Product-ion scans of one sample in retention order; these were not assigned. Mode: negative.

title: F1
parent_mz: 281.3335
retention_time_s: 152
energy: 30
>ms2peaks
mz:281.320; ab:1
mz:281.247; ab:100
mz:281.171; ab:1
mz:281.157; ab:1
END

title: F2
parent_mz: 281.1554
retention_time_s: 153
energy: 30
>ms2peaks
mz:70.310; ab:100
END

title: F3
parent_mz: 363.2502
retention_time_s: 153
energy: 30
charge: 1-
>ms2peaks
mz:363.250; ab:17
mz:281.247; ab:100
END

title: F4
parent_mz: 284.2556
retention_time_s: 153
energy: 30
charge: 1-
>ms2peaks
mz:284.257; ab:100
mz:71.067; ab:1
mz:71.062; ab:1
END

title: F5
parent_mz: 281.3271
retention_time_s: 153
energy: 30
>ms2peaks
mz:70.310; ab:100
END

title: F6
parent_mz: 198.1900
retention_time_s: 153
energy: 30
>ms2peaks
mz:192.166; ab:98
mz:134.079; ab:93
mz:132.080; ab:100
mz:119.912; ab:96
mz:99.950; ab:92
mz:82.991; ab:88
END

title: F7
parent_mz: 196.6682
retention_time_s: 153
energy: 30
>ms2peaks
mz:183.808; ab:99
mz:163.510; ab:100
mz:77.048; ab:97
mz:71.880; ab:97
END

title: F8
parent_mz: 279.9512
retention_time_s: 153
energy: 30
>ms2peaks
mz:230.030; ab:85
mz:103.815; ab:100
END

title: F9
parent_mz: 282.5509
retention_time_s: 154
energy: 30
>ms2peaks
mz:70.561; ab:100
END

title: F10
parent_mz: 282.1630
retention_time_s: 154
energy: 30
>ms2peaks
mz:70.561; ab:100
END

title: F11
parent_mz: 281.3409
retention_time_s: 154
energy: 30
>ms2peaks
mz:281.339; ab:1
mz:281.323; ab:1
mz:281.247; ab:100
mz:281.174; ab:1
END

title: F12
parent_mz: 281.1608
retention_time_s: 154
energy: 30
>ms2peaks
mz:281.344; ab:1
mz:281.247; ab:100
mz:281.172; ab:1
END

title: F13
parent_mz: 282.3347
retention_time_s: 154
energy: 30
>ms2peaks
mz:70.561; ab:100
END

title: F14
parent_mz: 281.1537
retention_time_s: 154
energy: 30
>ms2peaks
mz:281.321; ab:1
mz:281.304; ab:1
mz:281.247; ab:100
mz:281.154; ab:1
END

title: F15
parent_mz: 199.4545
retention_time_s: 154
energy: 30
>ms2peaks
mz:167.065; ab:100
mz:109.064; ab:100
END

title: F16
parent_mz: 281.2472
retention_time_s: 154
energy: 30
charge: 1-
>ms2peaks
mz:281.319; ab:1
mz:281.304; ab:1
mz:281.247; ab:100
mz:281.171; ab:1
END

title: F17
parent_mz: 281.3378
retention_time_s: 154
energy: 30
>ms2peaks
mz:281.320; ab:1
mz:281.304; ab:1
mz:281.247; ab:100
mz:281.171; ab:1
mz:281.156; ab:1
END

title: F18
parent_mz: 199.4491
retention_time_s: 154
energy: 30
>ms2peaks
mz:180.943; ab:100
END

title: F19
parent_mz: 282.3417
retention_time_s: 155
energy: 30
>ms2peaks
mz:70.561; ab:100
END

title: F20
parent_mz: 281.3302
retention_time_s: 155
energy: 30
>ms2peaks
mz:70.310; ab:100
END

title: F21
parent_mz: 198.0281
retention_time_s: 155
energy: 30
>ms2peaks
mz:174.720; ab:99
mz:135.607; ab:94
mz:92.658; ab:86
mz:82.273; ab:100
END

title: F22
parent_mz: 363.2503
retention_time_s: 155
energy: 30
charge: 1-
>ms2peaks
mz:363.250; ab:17
mz:281.247; ab:100
END

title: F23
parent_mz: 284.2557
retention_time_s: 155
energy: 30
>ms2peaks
mz:284.256; ab:100
mz:71.067; ab:1
mz:71.062; ab:1
END

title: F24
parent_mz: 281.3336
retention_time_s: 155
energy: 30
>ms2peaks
mz:70.310; ab:100
END

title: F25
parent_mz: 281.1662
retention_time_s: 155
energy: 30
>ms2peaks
mz:281.345; ab:1
mz:281.304; ab:1
mz:281.247; ab:100
mz:281.171; ab:1
END

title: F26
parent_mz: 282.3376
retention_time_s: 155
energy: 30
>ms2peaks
mz:282.325; ab:1
mz:282.310; ab:1
mz:282.251; ab:100
mz:282.155; ab:1
END

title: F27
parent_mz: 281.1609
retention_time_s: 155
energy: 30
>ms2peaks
mz:198.832; ab:100
END

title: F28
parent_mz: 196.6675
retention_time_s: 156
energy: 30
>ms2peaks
mz:192.725; ab:100
mz:168.798; ab:95
mz:148.282; ab:76
mz:137.292; ab:96
mz:103.606; ab:89
mz:81.117; ab:90
END

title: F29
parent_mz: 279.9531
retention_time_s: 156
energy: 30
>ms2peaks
mz:203.093; ab:83
mz:203.074; ab:100
mz:99.083; ab:78
END

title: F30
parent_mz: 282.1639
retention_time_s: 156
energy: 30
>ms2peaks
mz:70.561; ab:100
END

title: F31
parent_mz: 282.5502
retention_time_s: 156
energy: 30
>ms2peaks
mz:70.561; ab:100
END

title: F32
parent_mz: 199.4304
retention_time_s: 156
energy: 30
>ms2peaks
mz:130.846; ab:93
mz:107.991; ab:100
END

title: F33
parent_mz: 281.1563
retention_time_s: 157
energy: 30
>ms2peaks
mz:199.455; ab:100
mz:70.310; ab:98
END

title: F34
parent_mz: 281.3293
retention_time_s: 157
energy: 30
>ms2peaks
mz:70.310; ab:100
END

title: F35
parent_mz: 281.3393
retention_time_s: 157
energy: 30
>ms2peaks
mz:281.321; ab:1
mz:281.304; ab:1
mz:281.247; ab:100
mz:281.153; ab:1
END

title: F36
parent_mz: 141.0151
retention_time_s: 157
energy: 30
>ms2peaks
mz:107.938; ab:97
mz:85.063; ab:100
mz:79.319; ab:94
END

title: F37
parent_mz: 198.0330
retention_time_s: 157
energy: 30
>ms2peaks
mz:134.096; ab:81
mz:132.080; ab:100
mz:111.874; ab:56
mz:90.884; ab:50
END

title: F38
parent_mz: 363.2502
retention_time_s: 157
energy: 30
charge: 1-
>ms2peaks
mz:363.250; ab:17
mz:281.247; ab:100
END

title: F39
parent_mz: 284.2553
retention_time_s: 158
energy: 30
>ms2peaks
mz:284.256; ab:100
mz:199.453; ab:1
mz:71.062; ab:1
END

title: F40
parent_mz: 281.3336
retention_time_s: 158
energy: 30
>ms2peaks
mz:198.003; ab:100
END

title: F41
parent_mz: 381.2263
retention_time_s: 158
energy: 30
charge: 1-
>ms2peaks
mz:283.254; ab:14
mz:282.251; ab:6
mz:281.247; ab:100
mz:98.970; ab:64
END

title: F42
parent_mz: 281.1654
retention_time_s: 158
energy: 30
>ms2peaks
mz:70.310; ab:100
END

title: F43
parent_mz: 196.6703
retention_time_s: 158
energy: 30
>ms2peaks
mz:150.491; ab:91
mz:100.880; ab:98
mz:92.886; ab:90
mz:85.698; ab:81
mz:70.889; ab:100
END

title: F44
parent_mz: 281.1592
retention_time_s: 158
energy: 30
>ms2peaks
mz:70.310; ab:100
END

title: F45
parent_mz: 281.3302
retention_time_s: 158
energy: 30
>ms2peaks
mz:281.319; ab:1
mz:281.247; ab:100
mz:281.171; ab:1
mz:281.157; ab:1
END

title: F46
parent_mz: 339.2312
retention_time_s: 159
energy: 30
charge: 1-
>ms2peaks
mz:339.233; ab:100
mz:281.247; ab:5
mz:163.111; ab:82
END

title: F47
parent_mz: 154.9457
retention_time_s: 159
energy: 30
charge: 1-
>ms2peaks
mz:154.946; ab:100
mz:140.982; ab:1
mz:135.846; ab:1
END

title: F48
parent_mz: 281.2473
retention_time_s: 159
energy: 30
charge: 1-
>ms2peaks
mz:281.247; ab:100
mz:197.307; ab:2
END

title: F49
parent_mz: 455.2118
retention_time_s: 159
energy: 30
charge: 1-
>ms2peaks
mz:281.248; ab:28
mz:172.956; ab:100
mz:154.946; ab:62
END

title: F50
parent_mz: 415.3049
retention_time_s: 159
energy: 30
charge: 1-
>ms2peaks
mz:383.056; ab:19
mz:332.885; ab:23
mz:314.872; ab:100
mz:201.251; ab:29
mz:152.886; ab:17
mz:126.002; ab:21
mz:74.037; ab:20
END

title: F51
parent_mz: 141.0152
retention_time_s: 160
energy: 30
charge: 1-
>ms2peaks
mz:96.225; ab:100
END

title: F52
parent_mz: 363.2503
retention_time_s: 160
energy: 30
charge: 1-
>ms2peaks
mz:363.250; ab:19
mz:281.247; ab:100
END

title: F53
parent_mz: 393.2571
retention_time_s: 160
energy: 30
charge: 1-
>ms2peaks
mz:314.872; ab:100
mz:262.790; ab:69
mz:203.090; ab:98
mz:88.900; ab:64
END

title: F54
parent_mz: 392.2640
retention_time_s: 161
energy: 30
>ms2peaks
mz:304.227; ab:86
mz:304.192; ab:100
mz:95.756; ab:58
mz:82.234; ab:54
mz:76.639; ab:52
END

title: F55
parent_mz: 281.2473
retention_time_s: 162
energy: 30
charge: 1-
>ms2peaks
mz:281.247; ab:100
mz:281.173; ab:1
END

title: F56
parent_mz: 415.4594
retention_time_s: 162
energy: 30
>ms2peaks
mz:341.781; ab:32
mz:333.605; ab:33
mz:197.631; ab:95
mz:197.610; ab:100
mz:152.554; ab:31
mz:143.284; ab:30
mz:78.381; ab:30
END

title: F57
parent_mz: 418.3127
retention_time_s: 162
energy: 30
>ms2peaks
mz:395.933; ab:72
mz:203.090; ab:100
mz:165.973; ab:75
mz:118.873; ab:70
mz:114.938; ab:69
mz:86.972; ab:71
END

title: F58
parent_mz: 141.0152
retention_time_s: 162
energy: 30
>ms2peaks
mz:90.876; ab:100
mz:81.521; ab:97
END

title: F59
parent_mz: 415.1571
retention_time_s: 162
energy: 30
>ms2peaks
mz:391.071; ab:16
mz:361.019; ab:18
mz:304.211; ab:23
mz:197.649; ab:100
mz:134.512; ab:16
mz:131.733; ab:16
mz:95.581; ab:15
mz:93.669; ab:14
END

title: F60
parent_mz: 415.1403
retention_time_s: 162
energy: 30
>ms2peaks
mz:380.357; ab:99
mz:133.887; ab:86
mz:117.984; ab:86
mz:87.865; ab:100
END

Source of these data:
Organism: Homo sapiens
Mass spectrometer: Thermo Q Exactive Plus Orbitrap
Time: time point 14
Method: CSH, negative mode
Material: jejunum lumen supernatant
Run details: factor: Time point 14
Study: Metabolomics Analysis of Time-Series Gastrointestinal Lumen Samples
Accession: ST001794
